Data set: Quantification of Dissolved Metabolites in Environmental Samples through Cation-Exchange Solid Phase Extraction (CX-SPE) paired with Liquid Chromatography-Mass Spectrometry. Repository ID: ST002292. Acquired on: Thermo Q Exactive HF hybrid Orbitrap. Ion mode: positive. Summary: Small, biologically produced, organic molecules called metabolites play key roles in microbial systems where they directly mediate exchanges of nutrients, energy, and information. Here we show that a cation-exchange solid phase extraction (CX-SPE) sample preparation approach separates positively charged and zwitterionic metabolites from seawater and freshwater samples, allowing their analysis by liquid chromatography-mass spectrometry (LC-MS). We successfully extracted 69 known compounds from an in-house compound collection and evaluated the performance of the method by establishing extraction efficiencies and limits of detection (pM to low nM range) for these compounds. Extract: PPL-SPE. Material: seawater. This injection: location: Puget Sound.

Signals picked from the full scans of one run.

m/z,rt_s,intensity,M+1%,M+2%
109.076,520,3.5e5,-,-
99.092,520,3.1e5,-,-
136.087,520,2.8e5,-,-
127.087,520,2.8e5,-,-
102.067,520,2.8e5,-,-
128.118,520,2.5e5,-,-
151.098,520,2.3e5,-,-
165.114,520,2.2e5,-,-
138.103,520,2.2e5,-,-
150.103,520,2.1e5,-,-
163.098,520,2.1e5,-,-
140.082,521,3.2e5,-,-
154.097,521,2.6e5,-,-
122.071,521,2.5e5,-,-
137.082,521,2.2e5,-,-
168.113,521,2.1e5,-,-
101.071,522,1.9e6,-,-
103.087,522,3.5e5,-,-
75.056,522,3.2e5,-,-
87.056,522,3.2e5,-,-
100.087,522,2.1e5,-,-
72.081,523,2.6e5,-,-
155.054,524,7.8e5,4,-
93.022,527,2.3e5,-,-
122.081,528,1.4e6,5,-
117.114,529,5.9e5,-,-
180.102,529,5.3e5,-,-
80.948,535,3.1e5,-,-
292.036,535,2.8e5,-,-
60.058,536,3.7e5,-,-
117.114,537,8.6e5,-,-
130.159,544,8.7e5,10,-
153.090,545,5.3e5,-,-
194.085,548,3.7e5,-,-
80.948,552,3.3e5,-,-
60.058,553,4.0e5,-,-
169.072,559,4.1e5,7,-
212.095,560,5.6e7,7,1
194.118,561,5.0e5,-,-
111.092,562,5.5e5,-,-
60.058,564,4.0e5,-,-
101.071,568,4.1e5,-,-
111.092,571,2.7e5,-,-
60.045,579,9.5e5,-,-
718.022,579,3.4e5,-,-
80.948,579,3.0e5,-,-
124.087,580,4.7e5,-,-
93.022,580,2.2e5,-,-
716.024,583,2.6e5,-,-
270.148,584,1.6e6,-,-
60.045,584,9.4e5,-,-
91.030,584,2.5e5,-,-
709.073,587,2.6e6,-,-
338.050,587,2.1e6,-,-
340.047,587,1.7e6,-,-
499.057,587,8.5e5,7,75
497.060,587,6.9e5,-,-
707.076,587,6.0e5,-,-
285.047,587,5.6e5,-,-
442.060,587,5.1e5,-,-
721.055,587,3.9e5,7,-
551.062,587,3.6e5,-,-
450.048,587,3.4e5,-,-
395.047,587,3.3e5,-,-
503.051,587,3.1e5,-,-
719.058,588,1.2e6,-,-
336.053,588,1.1e6,-,-
179.041,588,7.8e5,-,-
342.044,588,7.3e5,-,-
393.050,588,6.5e5,-,-
391.053,588,6.1e5,-,-
552.060,588,5.8e5,-,-
716.061,588,5.4e5,-,-
283.050,588,3.6e5,-,-
287.044,588,3.5e5,-,-
495.063,588,2.4e5,-,-
444.057,589,1.3e6,-,-
177.043,589,8.2e5,-,-
553.059,589,5.7e5,-,-
554.057,589,4.9e5,54,41
710.071,589,3.1e5,-,-
720.019,589,2.7e5,10,-
605.063,589,2.3e5,49,92
713.067,590,6.4e6,12,80
711.070,590,5.3e6,13,-
717.061,590,2.9e6,8,-
446.054,590,1.4e6,-,-
448.051,590,9.1e5,-,-
389.056,590,2.8e5,-,-
181.038,590,2.5e5,-,-
550.063,590,2.5e5,-,-
660.064,590,2.4e5,-,-
658.066,590,2.3e5,-,-
117.114,591,4.1e5,-,-
80.948,594,3.4e5,-,-
117.114,595,8.7e5,-,-
60.058,595,4.2e5,-,-
292.035,595,2.5e5,-,-
104.071,599,1.3e6,5,-
445.165,599,3.8e5,19,-
130.047,607,9.7e5,2,4
95.061,607,9.1e5,-,-
128.954,610,2.4e5,-,-
87.092,613,1.3e6,4,-
111.092,613,7.4e5,4,-
101.071,613,5.8e5,5,-
97.076,613,4.4e5,6,-
126.103,613,2.7e5,-,-
85.077,613,2.5e5,-,-
114.103,613,2.3e5,-,-
60.045,618,8.4e5,-,-
340.083,623,2.3e5,-,-
234.077,625,3.7e6,7,5
250.051,625,5.3e5,-,-
60.058,628,4.1e5,-,-
367.094,633,1.1e7,6,-
87.092,633,4.3e6,3,-
111.092,633,1.8e6,7,3
309.041,633,1.7e6,-,-
97.076,633,1.3e6,5,-
101.071,633,1.3e6,5,-
112.087,633,1.3e6,5,-
98.072,633,7.7e5,-,-
124.087,633,6.9e5,-,-
85.077,633,6.7e5,-,-
117.114,633,6.4e5,-,-
126.103,633,5.6e5,-,-
114.103,633,5.4e5,-,-
60.058,633,5.0e5,-,-
113.108,633,4.4e5,-,-
118.086,633,4.0e5,6,-
153.090,633,3.9e5,-,-
129.102,633,3.8e5,-,-
110.072,633,3.5e5,6,-
103.087,633,3.5e5,-,-
130.123,633,3.3e5,-,-
130.098,633,3.3e5,-,-
115.087,633,3.0e5,-,-
109.076,633,2.9e5,-,-
102.067,633,2.9e5,-,-
140.082,633,2.8e5,-,-
99.092,633,2.8e5,-,-
113.071,633,2.4e5,-,-
127.087,633,2.4e5,-,-
100.087,633,2.2e5,-,-
154.097,633,2.2e5,-,-
73.077,634,2.1e6,3,-
60.058,648,3.8e5,-,-
87.092,659,3.9e6,4,-
73.077,659,2.2e6,3,-
101.071,659,1.3e6,4,-
111.092,659,1.2e6,6,-
97.076,659,9.9e5,4,-
98.072,659,7.2e5,-,-
85.077,659,6.0e5,-,-
126.103,659,4.2e5,-,-
114.103,659,3.7e5,-,-
130.098,659,3.2e5,-,-
113.108,659,3.1e5,-,-
102.067,659,3.0e5,-,-
103.087,659,2.7e5,-,-
115.087,659,2.5e5,-,-
140.082,659,2.5e5,-,-
129.102,659,2.4e5,-,-
99.092,659,2.1e5,-,-
60.058,666,4.1e5,-,-
62.061,666,3.3e5,-,-
353.055,689,1.1e6,10,2
60.058,718,4.5e5,-,-
377.145,760,1.5e6,-,-
372.190,760,1.1e6,-,-
189.005,762,2.4e5,-,-
173.031,763,3.0e5,-,-
128.954,778,1.6e6,1,-
62.982,788,2.8e5,-,-
60.058,820,4.6e5,-,-
60.058,838,4.8e5,-,-
164.920,876,3.5e5,-,-
60.058,880,4.9e5,-,-
215.081,885,2.5e6,-,-
137.983,886,7.6e5,-,-
146.980,886,2.1e5,-,-
133.028,887,2.0e6,-,-
248.022,887,5.5e5,-,-
252.977,887,2.5e5,-,-
450.888,888,2.2e5,-,-
144.982,891,4.6e5,-,-
142.938,894,5.1e5,-,-
60.058,895,5.2e5,-,-
262.888,897,3.2e5,-,-
270.148,899,1.5e6,9,6
164.920,903,3.4e5,-,-
60.058,918,4.8e5,-,-
60.058,929,4.8e5,-,-
60.058,935,4.6e5,-,-
60.058,951,5.0e5,-,-
60.058,962,5.0e5,-,-
60.058,1000,5.0e5,-,-
60.058,1007,5.2e5,-,-
197.017,1013,4.1e5,-,-
